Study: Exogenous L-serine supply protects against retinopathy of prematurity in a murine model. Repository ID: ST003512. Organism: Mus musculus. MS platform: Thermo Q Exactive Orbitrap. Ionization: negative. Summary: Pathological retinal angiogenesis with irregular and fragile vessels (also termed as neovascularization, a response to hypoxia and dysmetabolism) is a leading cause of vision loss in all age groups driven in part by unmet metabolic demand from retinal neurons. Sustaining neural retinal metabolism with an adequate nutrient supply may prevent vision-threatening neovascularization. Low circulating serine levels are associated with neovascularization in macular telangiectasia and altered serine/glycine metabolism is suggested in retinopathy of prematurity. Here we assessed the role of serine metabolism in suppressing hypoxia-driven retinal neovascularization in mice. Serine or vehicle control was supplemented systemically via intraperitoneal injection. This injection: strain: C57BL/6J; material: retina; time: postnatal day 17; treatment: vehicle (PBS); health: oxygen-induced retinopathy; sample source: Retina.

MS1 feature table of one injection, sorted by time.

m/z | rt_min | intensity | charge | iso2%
456.129 | 5.98 | 1.8e4 | - | -
270.110 | 5.98 | 1.7e4 | - | -
185.069 | 5.98 | 1.4e4 | - | -
606.295 | 5.98 | 1.3e4 | - | -
289.073 | 5.98 | 1.2e4 | - | -
133.039 | 6.00 | 4.6e4 | - | -
404.032 | 6.00 | 3.9e4 | - | -
326.055 | 6.00 | 3.0e4 | - | -
448.039 | 6.00 | 2.9e4 | - | -
448.146 | 6.00 | 2.9e4 | - | -
350.070 | 6.00 | 1.3e4 | - | -
78.393 | 6.00 | 1.3e4 | - | -
182.052 | 6.02 | 3.3e4 | - | -
238.038 | 6.02 | 1.6e4 | - | -
88.497 | 6.02 | 1.4e4 | - | -
116.927 | 6.04 | 6.2e4 | - | -
578.264 | 6.04 | 2.2e4 | - | -
540.174 | 6.04 | 1.4e4 | - | -
399.108 | 6.06 | 5.6e4 | - | -
541.170 | 6.06 | 4.8e4 | 1 | -
302.065 | 6.06 | 4.0e4 | - | -
304.044 | 6.06 | 2.9e4 | - | -
592.279 | 6.06 | 2.0e4 | - | -
84.767 | 6.06 | 1.8e4 | - | -
163.038 | 6.06 | 1.7e4 | - | -
187.107 | 6.06 | 1.7e4 | - | -
304.062 | 6.06 | 1.3e4 | - | -
115.039 | 6.08 | 4.1e4 | - | -
223.075 | 6.08 | 2.7e4 | - | -
555.167 | 6.08 | 2.0e4 | - | -
222.032 | 6.08 | 1.4e4 | - | -
312.094 | 6.08 | 1.3e4 | - | -
353.985 | 6.08 | 1.3e4 | - | -
207.011 | 6.08 | 1.3e4 | - | -
157.328 | 6.08 | 1.2e4 | - | -
117.019 | 6.10 | 5.7e4 | - | -
167.015 | 6.10 | 1.8e4 | - | -
141.019 | 6.10 | 1.4e4 | - | -
197.026 | 6.10 | 1.3e4 | - | -
79.956 | 6.12 | 1.9e4 | - | -
101.059 | 6.14 | 7.5e4 | - | -
173.008 | 6.14 | 3.3e4 | - | -
168.021 | 6.14 | 2.2e4 | - | -
106.059 | 6.16 | 7.5e4 | - | -
124.006 | 6.16 | 5.3e4 | - | -
197.026 | 6.16 | 1.4e4 | - | -
178.097 | 6.16 | 1.2e4 | - | -
167.016 | 6.18 | 2.1e4 | - | -
121.028 | 6.18 | 1.4e4 | - | -
134.018 | 6.20 | 6.6e4 | - | -
79.956 | 6.20 | 2.1e4 | - | -
94.963 | 6.20 | 2.0e4 | - | -
198.031 | 6.20 | 1.9e4 | - | -
195.978 | 6.20 | 1.6e4 | - | -
198.023 | 6.22 | 7.5e4 | - | -
155.008 | 6.22 | 6.4e4 | - | -
312.998 | 6.22 | 1.4e4 | - | -
244.119 | 6.22 | 1.2e4 | - | -
135.030 | 6.24 | 3.7e4 | - | -
93.044 | 6.24 | 2.3e4 | - | -
249.006 | 6.24 | 1.5e4 | - | -
84.767 | 6.24 | 1.4e4 | - | -
162.029 | 6.24 | 1.3e4 | - | -
106.979 | 6.26 | 1.9e4 | - | -
105.935 | 6.28 | 6.0e4 | - | -
235.952 | 6.28 | 1.5e4 | - | -
187.998 | 6.28 | 1.4e4 | - | -
166.056 | 6.28 | 1.4e4 | - | -
82.953 | 6.28 | 1.3e4 | - | -
210.043 | 6.30 | 2.6e4 | - | -
195.967 | 6.32 | 3.0e4 | - | -
232.923 | 6.37 | 1.0e5 | - | -
96.008 | 6.37 | 5.3e4 | - | -
72.992 | 6.37 | 4.9e4 | - | -
135.030 | 6.37 | 3.7e4 | - | -
179.056 | 6.37 | 3.2e4 | - | -
123.018 | 6.37 | 2.7e4 | - | -
174.953 | 6.37 | 2.5e4 | - | -
154.941 | 6.37 | 2.5e4 | - | -
180.040 | 6.37 | 1.9e4 | - | -
233.923 | 6.37 | 1.8e4 | - | -
94.003 | 6.37 | 1.7e4 | - | -
167.056 | 6.37 | 1.6e4 | - | -
149.034 | 6.37 | 1.4e4 | - | -
221.029 | 6.37 | 1.2e4 | - | -
146.081 | 6.41 | 6.0e4 | - | -
173.956 | 6.41 | 3.0e4 | - | -
94.962 | 6.41 | 2.5e4 | - | -
136.006 | 6.41 | 1.8e4 | - | -
437.213 | 6.43 | 5.4e4 | 1 | -
88.039 | 6.43 | 3.6e4 | - | -
180.032 | 6.46 | 8.0e4 | - | -
281.098 | 6.46 | 3.7e4 | - | -
292.890 | 6.46 | 1.8e4 | - | -
322.076 | 6.46 | 1.5e4 | - | -
146.045 | 6.46 | 1.4e4 | - | -
530.277 | 6.46 | 1.4e4 | - | -
485.199 | 6.46 | 1.2e4 | - | -
392.067 | 6.48 | 6.7e4 | - | -
219.099 | 6.48 | 1.6e4 | - | -
